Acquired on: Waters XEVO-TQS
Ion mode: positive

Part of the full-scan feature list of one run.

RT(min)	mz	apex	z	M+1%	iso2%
3.29	155.262	3.3e6	-	-	-
3.33	111.203	4.1e6	-	-	-
3.39	136.755	3.4e6	-	-	-
3.41	111.331	3.8e6	-	-	-
3.48	98.267	3.2e6	-	-	-
3.49	136.947	4.4e6	-	-	-
3.53	56.767	4.0e6	-	-	-
3.56	164.996	3.5e6	-	-	-
3.63	117.479	5.3e6	-	-	-
3.63	60.354	4.2e6	-	-	-
3.83	137.204	3.5e6	-	-	-
3.96	152.957	3.2e6	-	-	-
4.21	117.351	3.4e6	-	-	-
4.46	97.050	3.1e6	-	-	-
4.56	83.730	4.2e6	-	-	-
4.56	55.999	3.4e6	-	-	-
4.60	84.306	3.5e6	-	-	-
4.65	58.176	4.3e6	-	-	-
4.65	96.858	3.2e6	-	-	-
4.70	125.228	7.9e6	-	-	-
4.70	84.370	3.1e6	-	-	-
4.71	84.050	5.4e6	-	-	-
4.73	124.716	7.3e6	-	-	-
4.73	84.114	5.2e6	-	-	-
4.73	96.218	5.0e6	-	-	-
4.73	83.858	4.6e6	-	-	-
4.73	96.026	3.5e6	-	-	-
4.75	125.420	5.7e6	-	-	-
4.75	119.849	3.9e6	-	-	-
4.75	288.966	3.8e6	-	-	-
4.75	289.158	3.3e6	-	-	-
4.75	289.350	3.2e6	-	-	-
4.76	83.986	4.5e6	-	-	-
4.76	95.962	4.5e6	-	-	-
4.76	84.242	4.3e6	-	-	-
4.78	95.898	4.2e6	-	-	-
4.78	84.178	4.2e6	-	-	-
4.78	55.743	3.2e6	-	-	-
4.80	142.647	4.9e6	-	-	-
4.81	143.223	5.7e6	-	-	-
4.81	645.839	3.6e6	-	-	-
4.81	289.030	3.2e6	-	-	-
4.83	645.199	5.5e6	-	-	-
4.83	645.135	5.3e6	-	-	-
4.83	644.943	4.4e6	-	-	-
4.83	289.094	3.6e6	-	-	-
4.83	302.156	3.4e6	-	-	-
4.83	645.903	3.1e6	-	-	-
4.83	645.775	3.1e6	-	-	-
4.85	645.263	5.8e6	-	-	-
4.85	645.327	4.7e6	-	-	-
4.85	645.583	4.5e6	-	-	-
4.85	604.354	4.0e6	-	-	-
4.85	95.834	3.9e6	-	-	-
4.85	96.090	3.7e6	-	-	-
4.85	646.031	3.7e6	-	-	-
4.85	83.794	3.6e6	-	-	-
4.85	95.641	3.5e6	-	-	-
4.85	95.770	3.5e6	-	-	-
4.85	95.705	3.2e6	-	-	-
4.85	280.258	3.2e6	-	-	-
4.85	605.058	3.1e6	-	-	-
4.86	645.455	5.8e6	-	-	-
4.86	143.287	4.7e6	-	-	-
4.86	112.420	4.0e6	-	-	-
4.86	96.410	3.7e6	-	-	-
4.86	175.178	3.5e6	-	-	-
4.86	646.095	3.1e6	-	-	-
4.88	111.780	9.1e6	-	-	-
4.88	111.652	6.5e6	-	-	-
4.88	645.391	5.6e6	-	-	-
4.88	645.647	4.7e6	-	-	-
4.88	83.922	4.7e6	-	-	-
4.88	645.711	3.7e6	-	-	-
4.88	94.809	3.4e6	-	-	-
4.90	112.036	1.1e7	-	-	-
4.90	111.972	1.0e7	-	-	-
4.90	111.716	8.6e6	-	-	-
4.90	604.290	6.3e6	-	-	-
4.90	142.839	5.4e6	-	-	-
4.90	142.967	5.3e6	-	-	-
4.90	645.071	5.0e6	-	-	-
4.90	645.519	4.7e6	-	-	-
4.90	604.097	4.4e6	-	-	-
4.90	604.033	4.2e6	-	-	-
4.90	244.400	4.0e6	-	-	-
4.90	604.482	3.8e6	-	-	-
4.90	96.154	3.6e6	-	-	-
4.90	83.666	3.5e6	-	-	-
4.90	279.873	3.4e6	-	-	-
4.91	112.164	1.1e7	-	-	-
4.91	112.228	9.8e6	-	-	-
4.91	111.844	8.9e6	-	-	-
4.91	111.908	8.8e6	-	-	-
4.91	142.903	5.0e6	-	-	-
4.91	604.162	4.2e6	-	-	-
4.91	96.282	3.7e6	-	-	-
4.93	111.588	6.0e6	-	-	-
4.93	111.524	5.0e6	-	-	-
4.93	645.007	4.9e6	-	-	-
